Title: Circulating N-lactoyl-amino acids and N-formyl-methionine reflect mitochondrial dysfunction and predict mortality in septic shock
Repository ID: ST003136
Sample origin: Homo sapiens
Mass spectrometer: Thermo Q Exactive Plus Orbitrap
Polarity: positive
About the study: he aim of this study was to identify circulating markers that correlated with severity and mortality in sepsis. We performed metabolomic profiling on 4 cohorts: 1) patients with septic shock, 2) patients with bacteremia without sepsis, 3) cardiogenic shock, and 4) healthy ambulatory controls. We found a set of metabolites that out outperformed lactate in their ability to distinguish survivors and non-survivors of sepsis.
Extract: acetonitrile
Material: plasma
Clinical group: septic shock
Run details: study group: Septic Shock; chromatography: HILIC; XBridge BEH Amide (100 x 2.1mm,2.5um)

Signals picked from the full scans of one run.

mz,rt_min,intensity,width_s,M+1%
268.061,5.21,3.1e5,5,-
110.097,5.21,3.0e5,6,-
285.116,5.21,2.7e5,6,-
371.215,5.21,2.6e5,6,-
281.164,5.21,2.2e5,5,-
94.041,5.21,2.2e5,6,-
224.059,5.21,1.8e5,7,-
281.113,5.21,1.8e5,5,-
347.095,5.21,1.7e5,7,-
203.069,5.21,1.5e5,8,-
202.955,5.21,1.5e5,13,-
188.092,5.21,1.3e5,12,-
525.121,5.21,1.1e5,7,-
415.132,5.21,9.0e4,8,-
206.060,5.21,8.9e4,10,-
146.980,5.21,8.3e4,12,-
203.019,5.21,7.5e4,7,-
273.101,5.21,6.9e4,7,-
120.056,5.21,4.8e4,12,-
201.031,5.23,1.1e6,5,-
277.089,5.23,1.0e6,6,-
379.601,5.23,4.7e5,5,44
80.948,5.23,4.5e5,7,-
197.053,5.23,4.3e5,9,-
259.005,5.23,4.1e5,5,-
179.049,5.23,3.5e5,5,-
221.063,5.23,3.4e5,15,-
653.169,5.23,3.1e5,5,-
519.220,5.23,2.8e5,5,-
82.945,5.23,1.9e5,8,-
680.370,5.23,1.8e5,5,-
74.060,5.23,1.8e5,13,-
386.124,5.23,1.7e5,9,-
164.092,5.23,1.6e5,8,-
283.140,5.23,1.6e5,6,-
254.100,5.23,1.3e5,6,-
144.982,5.23,1.2e5,19,-
302.094,5.23,1.2e5,9,-
255.084,5.23,1.0e5,6,-
431.221,5.23,9.5e4,6,-
212.041,5.23,9.0e4,10,-
187.108,5.23,5.2e4,8,-
397.122,5.25,7.6e5,16,-
344.134,5.25,6.4e5,6,-
132.077,5.25,6.4e5,6,-
128.071,5.25,5.9e5,7,-
268.052,5.25,5.2e5,5,-
391.101,5.25,4.6e5,16,20
366.116,5.25,4.4e5,5,-
191.103,5.25,4.2e5,6,-
780.176,5.25,4.1e5,5,37
350.154,5.25,4.0e5,5,-
359.124,5.25,3.4e5,8,15
403.142,5.25,3.2e5,16,-
146.092,5.25,3.1e5,6,-
372.136,5.25,2.7e5,5,-
430.161,5.25,2.4e5,8,-
240.062,5.25,2.2e5,4,-
343.064,5.25,2.2e5,5,-
190.107,5.25,2.1e5,8,-
396.126,5.25,2.0e5,17,-
298.165,5.25,1.9e5,6,-
276.070,5.25,1.6e5,5,-
202.082,5.25,1.4e5,5,-
501.198,5.25,1.3e5,8,-
155.043,5.25,1.3e5,8,-
288.087,5.25,1.3e5,8,-
210.073,5.25,1.1e5,17,-
180.049,5.25,1.1e5,5,-
289.072,5.25,1.0e5,9,-
112.051,5.25,8.8e4,12,-
84.242,5.25,8.6e4,5,-
402.146,5.25,7.8e4,13,-
97.040,5.25,7.2e4,20,-
261.077,5.25,6.7e4,5,-
161.038,5.25,5.4e4,6,-
73.076,5.25,4.9e4,8,-
265.116,5.25,4.7e4,7,-
205.118,5.27,8.9e5,6,9
280.090,5.27,8.0e5,5,-
413.141,5.27,6.2e5,5,-
329.157,5.27,3.5e5,6,-
147.113,5.27,3.1e5,9,-
258.108,5.27,2.7e5,5,-
307.026,5.27,2.3e5,6,-
81.045,5.27,2.2e5,7,-
175.119,5.27,2.0e5,9,-
202.068,5.27,1.7e5,7,-
313.046,5.27,1.7e5,7,-
271.092,5.27,1.2e5,5,-
136.037,5.27,1.2e5,7,-
224.095,5.27,1.2e5,16,-
407.075,5.27,8.5e4,6,-
227.102,5.27,8.3e4,12,-
214.118,5.27,7.7e4,13,-
192.102,5.27,7.3e4,7,-
139.098,5.27,6.7e4,8,-
172.097,5.27,6.1e4,6,-
110.060,5.27,5.2e4,15,-
76.076,5.27,4.1e4,6,-
